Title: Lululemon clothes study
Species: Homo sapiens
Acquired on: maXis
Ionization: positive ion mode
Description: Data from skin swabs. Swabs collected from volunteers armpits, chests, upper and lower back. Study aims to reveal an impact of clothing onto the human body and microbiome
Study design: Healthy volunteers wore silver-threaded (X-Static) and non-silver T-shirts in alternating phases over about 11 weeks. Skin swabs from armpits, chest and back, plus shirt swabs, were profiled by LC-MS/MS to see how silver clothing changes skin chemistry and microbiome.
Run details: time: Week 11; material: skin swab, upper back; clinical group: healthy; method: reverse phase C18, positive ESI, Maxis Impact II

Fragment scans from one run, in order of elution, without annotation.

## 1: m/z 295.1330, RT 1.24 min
strong (>30%): 183.098
medium (5-30%): 85.063 99.043 149.027 154.080 177.089 181.019 181.083 183.126 183.166 184.097 193.125 209.118 234.124 250.137 259.123 275.072 293.132 293.173 293.262 295.129

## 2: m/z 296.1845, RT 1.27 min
strong (>30%): 183.100
medium (5-30%): 107.084 115.088 121.047 136.073 153.051 181.084 182.082 183.059 184.104 195.131 257.248 277.088 278.147 279.124 279.227

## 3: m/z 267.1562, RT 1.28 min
strong (>30%): 267.158
medium (5-30%): 136.070 149.088 154.085 168.033 171.090 204.969 205.848 247.029 248.085 249.111 249.162

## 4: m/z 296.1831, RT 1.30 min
strong (>30%): 114.090 183.099
medium (5-30%): 106.019 121.047 132.085 165.087 172.973 181.084 183.058 183.182 184.100 199.056 209.115 225.167 235.094 237.150 244.951 256.166 273.041 273.087 279.110 279.163

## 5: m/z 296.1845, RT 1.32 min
strong (>30%): 183.098
medium (5-30%): 91.061 114.084 151.018 161.140 166.089 171.113 173.070 177.168 181.072 182.087 183.039 184.075 184.101 185.063 185.106 210.156 229.102 234.145 277.119
weak (<5%): 165.090 168.102

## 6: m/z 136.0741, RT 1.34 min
strong (>30%): 136.074

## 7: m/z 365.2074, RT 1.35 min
strong (>30%): 146.058 188.070 205.098
medium (5-30%): 117.094 136.067 170.057 175.133 188.041 206.085 207.056 223.036 226.067 251.095 253.150 283.157 326.962 329.122 348.125 349.144 351.193 363.234
weak (<5%): 304.846

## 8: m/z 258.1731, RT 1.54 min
strong (>30%): 159.074 197.080 258.170
medium (5-30%): 85.100 100.108 111.042 116.069 118.053 164.088 193.058 199.996 203.185 225.108 231.051 239.090 240.153 248.169

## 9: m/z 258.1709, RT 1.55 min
strong (>30%): 258.171
medium (5-30%): 95.084 99.079 123.116 125.095 127.080 128.079 140.171 143.148 146.120 155.108 159.099 164.076 165.052 177.089 193.086 197.139 203.058 221.018 225.162 236.002 239.127 240.129 240.160 243.122

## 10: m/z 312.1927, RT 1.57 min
strong (>30%): 149.062 149.093 293.031 312.191
medium (5-30%): 138.075 155.110 155.990 156.077 166.077 167.069 199.093 201.116 204.989 212.049 243.169 248.182 251.127 255.008 257.197 257.961 266.183 267.167 277.075 294.075 294.170 310.320

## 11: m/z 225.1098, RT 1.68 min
strong (>30%): 184.103 225.111
medium (5-30%): 107.088 114.091 119.079 121.102 133.101 136.070 167.040 167.102 179.053 201.248 203.208 207.096

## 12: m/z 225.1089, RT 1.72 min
strong (>30%): 99.041 225.111
medium (5-30%): 95.082 114.095 123.147 136.089 137.080 181.094 185.050 191.107 191.182 207.142

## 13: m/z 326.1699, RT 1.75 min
strong (>30%): 326.171
medium (5-30%): 143.071 152.094 168.082 183.110 209.153 213.082 229.027 249.158 264.161 281.120 290.160 292.168 307.125 309.142 310.155 317.035
weak (<5%): 95.082

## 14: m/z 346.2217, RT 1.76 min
strong (>30%): 346.223
medium (5-30%): 102.081 102.984 134.043 144.088 149.134 153.071 159.086 167.102 173.081 189.067 197.156 211.119 221.069 233.059 233.078 237.071 269.101 293.174 304.948 311.893 312.231 317.092 327.092 328.260 330.202 331.106
weak (<5%): 265.149 327.723

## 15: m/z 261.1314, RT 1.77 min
strong (>30%): 95.049 97.065 167.100 183.091 215.137 224.138 227.165

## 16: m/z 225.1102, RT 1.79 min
strong (>30%): 225.112
medium (5-30%): 99.045 124.039 125.130 142.866 153.053 159.969 169.121 181.075 190.153 195.014 205.091 207.098 209.078
weak (<5%): 197.041

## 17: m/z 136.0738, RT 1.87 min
strong (>30%): 136.072
medium (5-30%): 95.084

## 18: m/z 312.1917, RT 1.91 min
strong (>30%): 312.192
medium (5-30%): 114.095 120.081 124.050 131.076 141.089 143.114 149.059 163.100 181.089 197.120 199.093 209.075 221.157 223.131 239.059 266.184 266.962 267.164 275.079 293.116 293.172 293.993 294.105 294.134 310.162
weak (<5%): 230.797

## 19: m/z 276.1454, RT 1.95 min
strong (>30%): 116.034 162.040 163.047 241.150 257.150 276.143
medium (5-30%): 75.063 95.049 106.038 111.080 111.946 115.116 129.060 130.051 142.122 169.077 176.009 181.084 182.111 183.156 188.075 191.066 195.109 212.150 217.078 225.111 230.134 231.135 239.161 240.138 248.022 258.153 259.141 259.178 259.993 261.134

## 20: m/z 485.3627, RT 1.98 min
strong (>30%): 283.149 485.359
medium (5-30%): 102.092 114.053 151.038 184.165 189.098 205.087 217.078 225.079 225.111 231.015 235.009 241.136 247.048 251.165 255.171 257.064 265.137 267.155 278.111 281.098 284.154 285.125 297.132 297.160 302.201 353.094 422.129 422.198 427.164 466.321 467.233 469.203 478.967 483.266

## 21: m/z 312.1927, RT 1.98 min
strong (>30%): 221.170 266.182 303.081 305.116 312.191
medium (5-30%): 93.072 103.039 110.076 146.074 149.057 167.115 199.093 201.085 203.155 217.102 217.201 222.165 238.164 257.073 265.043 267.168 268.201 273.076 276.168 292.132 293.028 293.151

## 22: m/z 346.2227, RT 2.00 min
strong (>30%): 146.117 232.096 233.079 330.172 346.223
medium (5-30%): 87.072 99.085 102.091 113.060 114.059 135.092 137.062 164.079 165.060 176.102 178.127 181.089 184.171 212.078 223.090 234.122 237.139 255.151 255.174 276.112 291.210 300.186 310.177 311.160 313.194 327.115 328.041 328.185 329.276 329.977 344.213

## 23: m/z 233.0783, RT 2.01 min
strong (>30%): 233.081
medium (5-30%): 109.068 139.048 139.079 161.095 179.000 181.055 196.118 199.095 215.093 217.107

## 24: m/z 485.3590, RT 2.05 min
strong (>30%): 485.358
medium (5-30%): 102.092 128.104 152.074 174.064 184.167 201.095 203.171 207.133 209.086 261.111 264.073 266.145 267.124 272.058 283.151 291.086 297.135 297.162 298.138 302.195 303.145 309.040 325.174 346.077 352.142 373.123 388.155 401.074 413.331 424.306 432.107 441.120 456.004 469.291 482.340

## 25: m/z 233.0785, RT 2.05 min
strong (>30%): 233.079
medium (5-30%): 76.039 139.078 151.096 154.127 155.132 157.087 158.991 174.109 175.109 179.114 197.119 214.115 217.145 229.126

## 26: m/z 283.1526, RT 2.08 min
strong (>30%): 283.150
medium (5-30%): 89.062 125.058 137.061 149.139 151.074 167.071 171.101 183.101 185.057 203.000 218.090 222.988 237.024 239.058 247.087 264.070 264.902 266.164 267.078 281.122 281.149

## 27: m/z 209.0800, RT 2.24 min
strong (>30%): 209.078
medium (5-30%): 91.042 99.043 100.992 148.114 149.052 149.117 150.057 163.094 167.070 173.137 177.016 179.038 181.045 191.103 194.052 200.090

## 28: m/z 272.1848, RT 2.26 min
strong (>30%): 272.182
medium (5-30%): 95.086 99.045 111.079 115.037 123.108 141.093 156.048 165.115 173.096 175.116 177.090 184.097 188.125 202.104 204.034 208.165 217.197 219.097 219.138 221.159 223.008 225.214 237.061 237.113 238.113 239.098 247.140 254.145 255.156

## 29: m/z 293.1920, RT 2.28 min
strong (>30%): 102.092 193.138 202.109 293.192
medium (5-30%): 84.080 86.101 101.024 123.117 124.119 125.126 126.050 133.049 133.104 145.050 162.079 166.082 181.105 184.171 194.142 202.040 203.110 206.152 228.019 228.119 247.113 274.086 274.142 284.189 286.192
weak (<5%): 95.085 137.963 139.051 156.102 173.086 209.118 251.105

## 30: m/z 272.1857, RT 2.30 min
strong (>30%): 272.186
medium (5-30%): 123.116 133.047 140.161 175.081 195.101 202.105 213.099 219.057 226.143 245.098 255.138 261.099
weak (<5%): 181.071 220.093 249.061 253.053 253.078 253.148

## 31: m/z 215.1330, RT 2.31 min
strong (>30%): 215.135
medium (5-30%): 102.053 137.104 139.053 139.107 155.111 161.103 173.079 179.077 179.104 197.095 208.972

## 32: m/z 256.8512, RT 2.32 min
strong (>30%): 102.091 123.117 202.107 256.850
medium (5-30%): 95.086 101.029 102.075 103.095 105.062 111.136 112.081 115.046 128.105 134.073 145.051 147.050 156.082 162.064 165.096 167.071 173.128 174.073 183.105 184.171 193.142 194.146 202.185 202.207 203.113 206.143 215.023 223.134 224.135 229.118 241.139 247.054

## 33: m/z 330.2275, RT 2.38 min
strong (>30%): 149.060 330.227
medium (5-30%): 109.063 111.042 118.084 121.098 130.120 136.076 143.104 145.074 161.094 165.095 166.081 173.081 174.154 187.122 190.109 190.169 193.036 194.050 216.142 229.123 230.138 311.060 311.151 314.197
weak (<5%): 159.074 246.202 256.160

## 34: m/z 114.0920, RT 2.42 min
strong (>30%): 114.091
medium (5-30%): 113.095

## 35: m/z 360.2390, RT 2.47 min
strong (>30%): 159.066 163.076 360.241
medium (5-30%): 87.099 99.033 100.075 105.031 123.032 125.054 125.094 153.073 156.131 159.119 167.112 174.062 181.051 182.149 182.996 189.086 193.080 199.051 209.042 209.144 211.072 216.093 230.062 232.096 312.129 313.051 325.214 331.160 342.208 343.090 343.146 343.172 358.162

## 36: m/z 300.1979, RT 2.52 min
strong (>30%): 102.091 115.042 123.119 159.066 193.114 193.138 202.109 216.125 300.198
medium (5-30%): 99.107 107.084 108.084 123.151 142.094 143.107 143.916 146.117 171.111 172.121 181.132 184.176 188.066 202.040 203.111 209.118 217.224 223.096 225.069 229.129 256.189 257.085 263.088 263.130 263.175 282.156 284.194

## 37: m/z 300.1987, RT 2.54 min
strong (>30%): 102.092 145.048 193.140 202.107 216.125 300.199
medium (5-30%): 93.070 95.057 103.093 115.040 123.116 127.076 128.105 159.065 160.067 168.137 184.176 184.208 193.200 194.148 203.069 203.113 204.099 206.146 209.113 217.121 229.124 242.095 242.143 244.210 247.110 266.956 267.118 283.154 284.154 284.186

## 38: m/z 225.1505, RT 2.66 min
strong (>30%): 99.046 127.111 149.129 225.153
medium (5-30%): 97.075 99.101 101.059 107.086 109.059 111.079 114.090 123.080 127.076 130.089 131.085 137.096 151.115 159.071 161.122 163.143 165.056 165.896 167.130 191.137 191.159 194.078 196.111 206.946 207.107 207.144 207.778 208.065 209.123 209.153 217.074

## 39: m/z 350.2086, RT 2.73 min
strong (>30%): 123.116 202.108 216.124 239.088 267.086 350.208
medium (5-30%): 99.051 99.975 140.147 143.095 145.049 158.999 159.067 167.069 187.052 217.127 221.095 225.036 228.119 228.145 230.101 242.142 250.150 251.156 253.173 258.169 263.162 264.165 284.191 294.122 295.124 306.132 315.148 320.096 324.221 329.108

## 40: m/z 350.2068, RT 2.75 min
strong (>30%): 102.093 123.115 202.108 243.141 350.207
medium (5-30%): 106.087 114.105 123.142 143.093 145.051 159.066 160.069 162.092 167.115 185.133 191.118 203.112 204.086 204.111 211.069 219.092 228.126 237.120 244.150 250.165 281.153 289.126 303.193 306.110 313.125 315.147 324.216 329.155 332.128 332.171 348.249
